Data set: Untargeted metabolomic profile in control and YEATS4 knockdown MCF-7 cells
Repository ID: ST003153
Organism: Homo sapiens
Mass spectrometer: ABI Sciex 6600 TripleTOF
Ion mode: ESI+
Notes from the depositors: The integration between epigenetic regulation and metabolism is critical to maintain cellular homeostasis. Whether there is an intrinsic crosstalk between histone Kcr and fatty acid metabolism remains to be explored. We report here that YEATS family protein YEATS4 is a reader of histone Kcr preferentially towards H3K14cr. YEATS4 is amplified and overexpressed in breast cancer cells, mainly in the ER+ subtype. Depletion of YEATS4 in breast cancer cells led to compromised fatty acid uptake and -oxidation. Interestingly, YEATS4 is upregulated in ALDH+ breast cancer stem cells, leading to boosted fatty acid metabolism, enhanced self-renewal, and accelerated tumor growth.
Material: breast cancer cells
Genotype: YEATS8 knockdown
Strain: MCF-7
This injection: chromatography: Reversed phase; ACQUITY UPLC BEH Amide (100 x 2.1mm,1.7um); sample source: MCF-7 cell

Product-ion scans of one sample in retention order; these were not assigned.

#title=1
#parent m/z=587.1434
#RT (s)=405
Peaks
436.111 1.00 | 490.127 0.93 | 587.145 0.67 | 361.077 0.65 | 565.165 0.45 |
258.062 0.35 | 211.029 0.24 | 260.082 0.20 | 333.084 0.18 | 458.090 0.18

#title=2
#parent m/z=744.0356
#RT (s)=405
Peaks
427.008 1.00 | 646.052 0.24 | 329.026 0.12 | 442.970 0.10 | 204.099 0.06 |
168.076 0.04 | 200.933 0.04 | 249.058 0.04 | 314.975 0.04 | 347.044 0.04

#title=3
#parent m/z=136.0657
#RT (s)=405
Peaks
119.039 1.00 | 136.066 0.43 | 92.027 0.25 | 67.032 0.11 | 94.043 0.09 |
65.014 0.04 | 109.053 0.04 | 55.033 0.03 | 82.041 0.02

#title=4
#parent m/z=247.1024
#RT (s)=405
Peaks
136.066 1.00 | 148.064 0.08 | 84.084 0.07 | 119.037 0.07 | 56.053 0.03 |
102.057 0.03 | 190.073 0.03 | 230.078 0.03

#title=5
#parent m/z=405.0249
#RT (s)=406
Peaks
97.031 1.00 | 69.035 0.05 | 113.038 0.05 | 130.052 0.03 | 84.048 0.03 |
227.072 0.02

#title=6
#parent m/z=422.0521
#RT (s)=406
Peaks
97.032 1.00 | 227.074 0.03

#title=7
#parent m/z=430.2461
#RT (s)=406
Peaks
97.032 1.00 | 129.105 0.71 | 186.130 0.51 | 297.164 0.19 | 430.249 0.08 |
84.084 0.06 | 227.072 0.06 | 279.159 0.05 | 113.040 0.03 | 178.959 0.03

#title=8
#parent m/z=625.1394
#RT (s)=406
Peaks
204.095 1.00 | 186.082 0.19 | 168.071 0.09 | 138.060 0.08 | 405.027 0.07 |
97.031 0.05

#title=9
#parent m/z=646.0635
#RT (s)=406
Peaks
442.976 1.00 | 427.005 0.45 | 646.066 0.16 | 460.982 0.07 | 312.933 0.05 |
296.963 0.04 | 534.053 0.04 | 216.909 0.03 | 328.937 0.03 | 330.951 0.03

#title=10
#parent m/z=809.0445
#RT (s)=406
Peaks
405.027 1.00 | 97.031 0.40 | 484.992 0.16 | 292.995 0.10 | 442.985 0.09 |
307.042 0.08 | 274.988 0.07 | 501.049 0.04 | 325.054 0.04 | 227.078 0.03

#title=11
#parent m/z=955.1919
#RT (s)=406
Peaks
348.084 1.00 | 752.103 0.04 | 551.174 0.02

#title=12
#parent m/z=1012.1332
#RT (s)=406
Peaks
204.095 1.00 | 809.046 0.82 | 608.111 0.30 | 348.084 0.27 | 405.027 0.05 |
186.082 0.04 | 484.998 0.02 | 168.075 0.02

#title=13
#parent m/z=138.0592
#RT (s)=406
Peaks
96.048 1.00 | 68.051 0.18 | 69.034 0.13 | 41.040 0.13 | 82.067 0.11 |
42.036 0.08 | 67.045 0.08 | 78.036 0.07 | 43.019 0.03

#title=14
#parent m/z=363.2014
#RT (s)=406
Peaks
84.083 1.00 | 147.117 0.78 | 129.104 0.76 | 234.149 0.67 | 130.090 0.47 |
60.047 0.42 | 363.199 0.33 | 199.077 0.28 | 216.142 0.22 | 268.136 0.18

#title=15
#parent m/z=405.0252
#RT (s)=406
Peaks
97.031 1.00 | 113.037 0.06

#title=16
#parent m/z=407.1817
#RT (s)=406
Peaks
138.061 1.00 | 126.059 0.47 | 204.095 0.32 | 168.071 0.25 | 186.084 0.25 |
144.071 0.19 | 84.047 0.09 | 97.034 0.05 | 98.062 0.05 | 96.044 0.04

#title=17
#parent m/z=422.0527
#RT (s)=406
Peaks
97.031 1.00 | 113.037 0.02 | 227.074 0.02

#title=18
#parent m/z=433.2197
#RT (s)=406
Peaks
97.031 1.00 | 433.223 0.34 | 175.124 0.04 | 177.003 0.03 | 227.079 0.03 |
415.208 0.03 | 69.034 0.02 | 112.089 0.02 | 116.077 0.02 | 130.054 0.02

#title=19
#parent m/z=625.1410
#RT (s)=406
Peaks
204.095 1.00 | 186.084 0.17 | 405.028 0.09 | 138.059 0.09 | 168.073 0.07 |
97.031 0.06

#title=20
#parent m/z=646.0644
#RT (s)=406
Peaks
204.095 1.00 | 442.980 0.81 | 186.084 0.24 | 646.064 0.14 | 138.061 0.14 |
405.031 0.13 | 168.075 0.12 | 97.031 0.07 | 312.936 0.04 | 460.981 0.04

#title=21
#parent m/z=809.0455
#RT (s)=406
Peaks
405.028 1.00 | 97.031 0.36 | 809.044 0.21 | 484.990 0.18 | 307.045 0.11 |
274.982 0.09 | 292.993 0.07 | 501.054 0.06 | 442.968 0.06 | 227.077 0.03

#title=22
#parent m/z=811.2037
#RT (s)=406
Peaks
204.093 1.00 | 405.025 0.11 | 186.084 0.09 | 138.059 0.08 | 407.189 0.08 |
168.071 0.05 | 97.031 0.05 | 608.123 0.03 | 809.048 0.02

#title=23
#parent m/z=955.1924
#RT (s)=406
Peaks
348.085 1.00 | 752.105 0.03 | 551.168 0.03

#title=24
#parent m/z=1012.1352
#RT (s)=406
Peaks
204.093 1.00 | 809.048 0.80 | 608.110 0.26 | 348.083 0.14 | 405.022 0.06 |
186.082 0.04 | 138.059 0.03

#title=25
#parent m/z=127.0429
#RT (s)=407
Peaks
53.042 1.00 | 81.036 1.00 | 42.036 0.50 | 43.022 0.50 | 54.034 0.50 |
64.927 0.50 | 82.065 0.50 | 83.019 0.50 | 85.082 0.50 | 109.037 0.50

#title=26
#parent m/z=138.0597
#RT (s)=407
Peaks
96.048 1.00 | 68.052 0.21 | 69.035 0.17 | 41.039 0.15 | 42.035 0.10 |
78.036 0.07 | 82.068 0.05 | 43.018 0.05 | 67.042 0.04

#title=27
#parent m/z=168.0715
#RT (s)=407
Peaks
96.046 1.00 | 138.057 0.12 | 82.068 0.06 | 43.020 0.05 | 69.037 0.05 |
126.058 0.04 | 81.035 0.04 | 53.040 0.03 | 68.053 0.03

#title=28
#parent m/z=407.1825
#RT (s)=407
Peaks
138.059 1.00 | 126.058 0.53 | 204.093 0.34 | 168.070 0.25 | 186.084 0.21 |
144.069 0.20 | 84.047 0.07 | 98.062 0.06 | 96.046 0.04 | 60.047 0.02

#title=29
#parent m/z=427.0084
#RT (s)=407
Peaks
138.057 1.00 | 168.071 0.53 | 204.091 0.42 | 126.061 0.37 | 136.063 0.28 |
186.082 0.24 | 200.940 0.23 | 347.037 0.22 | 144.068 0.20 | 249.054 0.19

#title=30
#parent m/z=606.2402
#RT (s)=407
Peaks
136.067 1.00 | 202.079 1.00 | 205.103 1.00 | 249.063 1.00 | 566.152 1.00 |
80.869 0.50 | 120.081 0.50 | 130.160 0.50 | 137.072 0.50 | 137.967 0.50
